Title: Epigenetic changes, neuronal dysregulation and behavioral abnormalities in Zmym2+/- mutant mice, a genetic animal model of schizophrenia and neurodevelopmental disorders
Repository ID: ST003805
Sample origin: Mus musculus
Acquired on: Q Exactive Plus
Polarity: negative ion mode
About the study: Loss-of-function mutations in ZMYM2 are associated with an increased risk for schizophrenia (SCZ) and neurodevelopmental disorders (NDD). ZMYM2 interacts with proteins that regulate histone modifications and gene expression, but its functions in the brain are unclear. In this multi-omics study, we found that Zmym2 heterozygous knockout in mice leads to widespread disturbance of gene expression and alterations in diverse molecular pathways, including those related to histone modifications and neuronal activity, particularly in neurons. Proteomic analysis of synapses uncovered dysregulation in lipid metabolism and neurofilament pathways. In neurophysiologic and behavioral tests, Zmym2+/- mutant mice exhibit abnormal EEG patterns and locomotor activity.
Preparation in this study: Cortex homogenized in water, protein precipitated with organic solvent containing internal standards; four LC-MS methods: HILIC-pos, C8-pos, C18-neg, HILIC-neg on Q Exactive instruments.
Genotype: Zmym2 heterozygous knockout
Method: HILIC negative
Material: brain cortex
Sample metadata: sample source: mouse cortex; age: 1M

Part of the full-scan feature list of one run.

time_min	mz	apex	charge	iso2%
8.01	254.914	4.3e5	-	-
8.01	138.971	2.7e5	-	-
8.01	291.031	2.2e5	-	-
8.01	228.921	1.9e5	-	-
8.01	98.956	1.4e5	-	-
8.01	175.947	4.8e5	-	-
8.01	155.002	2.5e5	-	-
8.01	210.992	1.4e5	-	-
8.02	128.035	6.8e5	-	-
8.02	313.891	1.6e5	1	-
8.02	359.111	2.0e5	1	-
8.02	295.881	1.8e5	-	-
8.03	243.063	2.0e5	-	-
8.03	294.881	1.2e6	-	-
8.03	252.925	7.0e5	-	-
8.03	372.859	6.1e5	-	-
8.03	236.911	2.8e5	-	-
8.03	79.957	1.7e5	-	-
8.04	94.981	1.2e6	-	-
8.04	128.035	8.5e5	-	-
8.04	132.030	1.6e5	-	-
8.05	94.981	1.4e6	-	-
8.05	128.035	1.1e6	-	-
8.05	247.058	2.0e5	-	-
8.06	76.970	9.9e5	-	-
8.06	229.047	3.9e5	-	-
8.07	88.988	1.6e6	-	-
8.07	180.982	4.3e5	-	-
8.07	165.020	1.4e5	-	-
8.07	128.035	1.4e6	-	-
8.07	89.024	1.2e6	-	-
8.07	96.009	2.5e5	-	-
8.08	73.030	2.7e5	-	-
8.08	96.976	1.5e5	-	-
8.09	99.009	1.4e5	-	-
8.09	473.082	1.3e5	-	-
8.09	115.004	4.0e5	1	-
8.10	96.976	1.5e5	-	-
8.11	96.009	4.2e5	-	-
8.11	317.100	1.4e5	-	-
8.11	96.960	1.9e5	-	-
8.12	76.970	1.1e6	-	-
8.13	121.030	2.8e5	-	-
8.13	96.976	1.8e5	-	-
8.13	99.009	1.5e5	-	-
8.13	94.981	1.5e6	-	-
8.14	76.970	1.3e6	-	-
8.15	89.024	1.3e6	-	-
8.15	96.009	4.6e5	-	-
8.15	102.056	1.6e5	-	-
8.15	99.009	1.3e5	-	-
8.15	146.046	1.5e6	1	-
8.15	182.046	7.0e5	-	-
8.15	226.036	5.7e5	1	-
8.15	73.030	3.2e5	-	-
8.15	241.083	2.0e5	1	-
8.15	155.046	1.7e5	-	-
8.17	130.087	1.9e5	-	-
8.17	341.040	4.0e5	-	-
8.17	96.009	3.4e5	-	-
8.18	123.992	1.4e5	-	-
8.18	194.906	9.3e5	-	-
8.18	122.976	5.6e5	1	-
8.18	96.960	1.3e5	-	-
8.20	272.884	2.7e5	-	-
8.20	133.014	2.5e5	-	-
8.20	270.935	2.1e5	-	-
8.20	174.041	1.4e5	-	-
8.20	195.906	1.4e5	1	-
8.20	99.009	1.4e5	-	-
8.21	271.058	2.4e5	1	-
8.21	293.045	1.8e5	-	-
8.21	228.052	1.5e5	1	-
8.22	96.976	1.7e5	-	-
8.22	73.030	2.9e5	-	-
8.23	122.976	5.6e5	-	-
8.23	116.929	5.5e5	-	-
8.23	96.960	1.3e5	-	-
8.24	76.970	1.3e6	-	-
8.24	112.052	4.9e5	-	-
8.25	173.958	1.2e6	-	-
8.25	73.030	2.9e5	-	-
8.26	122.976	5.8e5	-	-
8.26	96.976	1.6e5	-	-
8.26	96.960	1.4e5	-	-
8.26	89.024	1.2e6	-	-
8.26	133.014	2.3e5	-	-
8.28	96.976	1.8e5	-	-
8.29	94.981	1.4e6	-	-
8.29	108.996	1.4e5	-	-
8.30	155.947	9.0e5	-	-
8.30	96.976	1.8e5	-	-
8.31	89.024	1.2e6	-	-
8.32	112.052	4.9e5	-	-
8.32	122.976	5.6e5	-	-
8.32	73.030	2.9e5	-	-
8.34	76.970	1.4e6	-	-
8.34	94.981	1.4e6	-	-
8.34	121.030	2.0e5	-	-
8.34	136.937	1.4e5	-	-
8.35	142.999	1.5e5	-	-
8.35	130.088	1.8e5	-	-
8.36	112.052	4.4e5	-	-
8.36	173.958	1.2e6	-	-
8.36	155.947	9.9e5	-	-
8.36	141.017	5.5e5	-	-
8.36	96.976	1.9e5	-	-
8.36	123.992	1.3e5	-	-
8.38	112.052	4.1e5	-	-
8.38	73.030	2.8e5	-	-
8.38	136.937	1.3e5	-	-
8.39	155.947	9.7e5	-	-
8.39	122.976	5.7e5	-	-
8.40	96.976	1.8e5	-	-
8.40	353.005	6.1e5	1	-
8.41	130.088	1.7e5	-	-
8.42	89.024	1.1e6	-	-
8.42	173.958	1.3e6	-	-
8.42	155.947	1.0e6	-	-
8.42	122.976	5.7e5	-	-
8.42	121.030	1.9e5	-	-
8.42	99.009	1.3e5	-	-
8.42	136.937	1.3e5	-	-
8.43	76.970	1.4e6	-	-
8.43	73.030	3.1e5	-	-
8.44	155.947	9.9e5	-	-
8.45	73.030	2.9e5	-	-
8.45	122.976	5.3e5	-	-
8.46	155.947	1.1e6	-	-
8.46	141.017	5.5e5	-	-
8.46	136.937	1.6e5	-	-
8.47	121.030	2.0e5	-	-
8.47	96.970	1.6e6	-	-
8.48	141.017	5.2e5	-	-
8.49	347.041	3.1e5	-	-
8.50	76.970	1.4e6	-	-
8.50	130.087	1.8e5	-	-
8.51	155.947	1.0e6	-	-
8.51	141.017	5.1e5	-	-
8.51	73.030	3.1e5	-	-
8.52	96.970	1.4e6	1	-
8.52	205.036	9.5e5	1	-
8.52	187.025	1.7e5	1	-
8.52	145.014	1.3e5	-	-
8.52	125.025	1.3e5	-	-
8.53	122.976	5.8e5	1	-
8.53	96.976	1.8e5	-	-
8.54	94.981	1.5e6	-	-
8.55	76.970	1.5e6	-	-
8.55	155.947	1.1e6	-	-
8.55	96.970	1.2e6	-	-
8.56	94.981	1.5e6	-	-
8.57	89.024	1.2e6	-	-
8.57	112.052	4.7e5	-	-
8.58	122.976	5.5e5	1	-
8.58	130.088	1.9e5	-	-
8.59	111.009	7.7e5	-	-
8.60	121.030	1.8e5	-	-
8.62	141.017	5.3e5	-	-
8.62	73.030	3.1e5	-	-
8.62	129.020	2.9e5	-	-
8.62	96.976	2.1e5	-	-
8.62	105.019	1.3e5	-	-
8.62	157.014	2.1e5	-	-
8.63	175.025	1.8e5	1	-
8.63	76.970	1.4e6	-	-
8.63	89.024	1.1e6	-	-
8.64	129.020	6.9e5	-	-
8.64	85.030	5.2e5	-	-
8.64	73.030	3.1e5	-	-
8.65	76.970	1.3e6	-	-
8.65	186.974	3.5e5	-	-
8.65	168.963	1.6e5	-	-
8.65	123.992	1.3e5	-	-
8.66	89.024	1.1e6	-	-
8.67	94.981	1.4e6	-	-
8.67	76.970	1.3e6	-	-
8.67	129.020	1.5e6	-	-
8.67	112.052	5.4e5	-	-
8.67	96.976	2.0e5	-	-
8.68	136.937	1.6e5	-	-
8.69	121.030	1.8e5	-	-
8.69	96.976	1.8e5	-	-
8.70	76.970	1.5e6	-	-
8.70	191.011	2.6e5	-	-
8.71	73.030	3.0e5	-	-
8.71	122.976	2.6e5	-	-
8.71	111.005	1.7e5	-	-
8.72	78.959	1.3e6	-	-
8.72	125.025	2.6e5	-	-
8.74	78.959	1.2e6	-	-
8.74	111.005	2.9e5	-	-
8.74	147.030	9.1e5	-	-
8.74	154.999	5.9e5	1	-
8.74	205.036	4.7e5	1	-
8.74	125.025	3.3e5	-	-
8.74	130.999	3.1e5	-	-
8.74	113.013	2.6e5	-	-
8.74	122.976	2.0e5	-	-
8.75	130.023	2.6e5	-	-
8.76	76.970	1.5e6	-	-
8.76	89.024	1.3e6	-	-
8.77	78.959	1.1e6	-	-
8.77	86.033	1.7e5	-	-
8.77	193.024	9.9e5	1	-
8.77	228.976	1.9e5	-	-
8.78	190.763	3.2e5	-	-
8.78	191.275	2.5e5	-	-
8.78	294.994	1.7e5	-	-
8.78	217.003	1.3e6	-	-
8.78	101.024	1.4e5	-	-
8.78	174.993	1.3e5	-	-
8.79	89.024	1.4e6	-	-
8.79	73.030	2.7e5	-	-
8.79	130.087	2.3e5	-	-
8.79	96.976	2.0e5	-	-
8.81	122.976	2.9e5	-	-
8.81	96.977	1.7e5	-	-
8.81	94.981	1.4e6	-	-
8.81	136.937	2.4e5	-	-
8.82	155.947	1.3e6	-	-
8.84	226.987	3.5e5	1	-
8.84	73.030	3.3e5	-	-
8.84	122.976	4.7e5	-	-
8.85	76.970	1.5e6	-	-
8.85	94.981	1.4e6	-	-
8.85	89.024	1.3e6	-	-
8.86	117.019	2.8e5	-	-
8.86	96.976	2.0e5	-	-
8.87	96.960	1.3e5	-	-
8.87	94.981	1.5e6	-	-
8.88	85.030	1.3e6	-	-
8.88	129.019	1.1e6	-	-
8.88	121.030	1.7e5	-	-
8.89	96.970	6.0e5	-	-
8.89	122.976	5.4e5	-	-
8.89	80.965	1.4e5	-	-
8.89	78.959	9.1e5	-	-
8.89	455.234	2.0e5	1	-
8.89	130.087	1.9e5	-	-
8.90	94.981	1.5e6	-	-
8.90	129.020	1.4e6	-	-
8.90	155.947	1.2e6	-	-
8.90	96.970	6.0e5	-	-
8.90	141.017	5.0e5	-	-
8.91	96.976	1.7e5	-	-
8.91	78.959	8.8e5	-	-
8.92	76.970	1.3e6	-	-
8.92	112.052	5.1e5	-	-
8.93	152.987	7.6e5	-	-
8.93	96.970	5.5e5	-	-
8.93	80.965	2.8e5	-	-
8.94	76.970	1.4e6	-	-
8.95	155.947	1.3e6	-	-
8.96	141.017	4.8e5	-	-
8.96	152.987	1.3e6	1	2
8.96	130.087	1.9e5	-	-
8.97	152.987	1.5e6	1	5
8.97	121.030	1.8e5	-	-
8.98	201.026	2.6e5	-	-
8.98	136.937	2.5e5	-	-
8.98	122.976	5.1e5	1	-
8.98	80.965	4.9e5	-	-
8.98	130.087	2.1e5	-	-
8.99	96.976	1.6e5	-	-
8.99	76.970	1.2e6	-	-
9.01	111.009	6.4e5	-	-
9.01	122.976	5.5e5	-	-
9.01	96.960	1.4e5	-	-
9.02	155.947	1.4e6	-	-
9.05	122.976	5.5e5	-	-
9.05	96.976	2.0e5	-	-
9.05	76.970	1.6e6	-	-
9.05	94.981	1.5e6	-	-
9.05	78.959	8.3e5	-	-
9.05	80.965	1.3e5	-	-
9.06	96.960	1.7e5	-	-
9.06	172.950	1.7e5	-	-
9.06	154.941	1.3e5	-	-
9.07	80.965	1.3e5	-	-
9.08	155.947	1.3e6	-	-
9.08	130.087	1.6e5	-	-
9.09	76.970	1.5e6	-	-
9.09	89.024	1.2e6	-	-
9.10	94.981	1.5e6	-	-
9.11	130.087	1.7e5	1	-
9.12	71.014	1.7e5	-	-
9.12	76.970	1.2e6	-	-
9.13	94.981	1.5e6	-	-
9.13	172.966	1.3e5	-	-
9.14	76.970	1.5e6	-	-
9.14	96.960	1.5e5	-	-
9.18	89.024	1.3e6	-	-
9.18	78.959	6.1e5	-	-
9.18	96.960	1.4e5	-	-
9.19	122.976	6.4e5	-	-
9.19	73.030	2.7e5	-	-
9.19	76.970	1.5e6	-	-
9.19	94.981	1.5e6	-	-
9.20	89.024	1.2e6	-	-
9.22	155.947	1.5e6	-	-
9.22	141.017	4.6e5	-	-
9.22	172.966	1.3e5	-	-
9.22	96.960	1.6e5	-	-
9.24	78.959	6.0e5	-	-
9.25	76.970	1.4e6	-	-
9.25	130.087	1.9e5	-	-
9.25	155.947	1.4e6	-	-
9.25	94.981	1.4e6	-	-
9.25	156.944	9.7e5	-	-
9.26	122.976	5.6e5	-	-
9.26	89.024	1.2e6	-	-
9.26	112.052	4.2e5	-	-
9.27	76.970	1.3e6	-	-
9.27	78.959	6.0e5	-	-
9.28	73.030	2.8e5	-	-
9.28	96.960	1.8e5	-	-
9.28	172.951	1.3e5	-	-
9.29	89.024	1.2e6	-	-
9.29	96.977	1.7e5	-	-
9.29	122.976	5.6e5	-	-
9.29	94.981	1.6e6	-	-
9.29	96.960	1.7e5	-	-
9.30	130.087	1.7e5	-	-
9.31	76.970	1.6e6	-	-
9.31	94.981	1.5e6	-	-
9.31	172.966	1.5e5	-	-
9.32	155.947	1.4e6	-	-
9.32	73.030	2.9e5	-	-
9.32	136.937	1.8e5	-	-
9.34	76.970	1.5e6	-	-
9.35	172.950	1.6e5	-	-
9.36	156.944	1.1e6	-	-
9.36	78.959	5.8e5	-	-
9.36	136.937	2.0e5	-	-
9.36	155.947	1.6e6	-	-
9.36	96.960	1.9e5	-	-
9.36	122.976	5.7e5	-	-
9.37	89.024	1.2e6	-	-
9.37	112.052	4.4e5	-	-
9.37	130.087	1.8e5	-	-
9.38	141.017	4.4e5	-	-
9.39	94.981	1.6e6	-	-
9.39	76.970	1.4e6	-	-
9.40	155.947	1.5e6	-	-
9.40	73.030	2.6e5	-	-
9.41	140.987	1.3e5	-	-
9.42	155.947	1.6e6	-	-
9.42	78.959	5.2e5	-	-
9.43	89.024	1.3e6	-	-
9.44	328.047	1.3e5	1	-
9.45	122.976	5.4e5	-	-
9.45	172.951	1.5e5	-	-
9.47	121.030	1.4e5	-	-
9.47	94.981	1.6e6	-	-
9.48	94.981	1.2e6	-	-
9.49	130.087	1.9e5	-	-
9.50	155.947	1.6e6	-	-
9.50	73.030	2.5e5	1	-
9.51	78.959	4.9e5	-	-
9.51	136.937	1.9e5	-	-
9.51	96.960	1.8e5	-	-
9.51	155.947	1.6e6	-	-
9.52	94.981	1.5e6	-	-
9.52	76.970	1.5e6	-	-
9.52	96.976	1.8e5	-	-
9.53	172.951	1.5e5	-	-
9.54	155.947	1.6e6	-	-
9.54	156.944	1.1e6	-	-
9.54	122.976	6.8e5	-	-
9.54	78.959	4.4e5	-	-
9.54	140.987	1.4e5	-	-
9.54	89.024	1.3e6	-	-
9.55	172.964	1.3e5	-	-
9.56	73.030	2.6e5	-	-
9.57	121.030	1.6e5	-	-
9.58	122.976	6.0e5	-	-
9.58	96.960	2.0e5	-	-
9.59	94.981	1.4e6	-	-
9.60	76.970	1.4e6	-	-
9.60	89.024	1.3e6	-	-
9.61	73.030	2.6e5	-	-
9.62	96.960	2.0e5	-	-
9.62	130.087	1.7e5	1	-
9.62	136.937	1.7e5	-	-
9.63	94.981	1.6e6	-	-
9.63	122.976	5.9e5	1	-
9.63	73.030	2.6e5	-	-
9.64	78.959	4.4e5	-	-
9.64	140.987	1.5e5	-	-
9.64	155.947	1.6e6	-	-
9.65	76.970	1.5e6	-	-
9.65	96.976	1.9e5	-	-
9.67	78.959	4.3e5	-	-
9.67	96.960	2.0e5	-	-
9.68	156.944	1.1e6	-	-
9.68	78.959	4.6e5	-	-
9.68	172.950	1.7e5	-	-
9.68	122.976	6.0e5	-	-
9.68	399.011	3.0e5	-	-
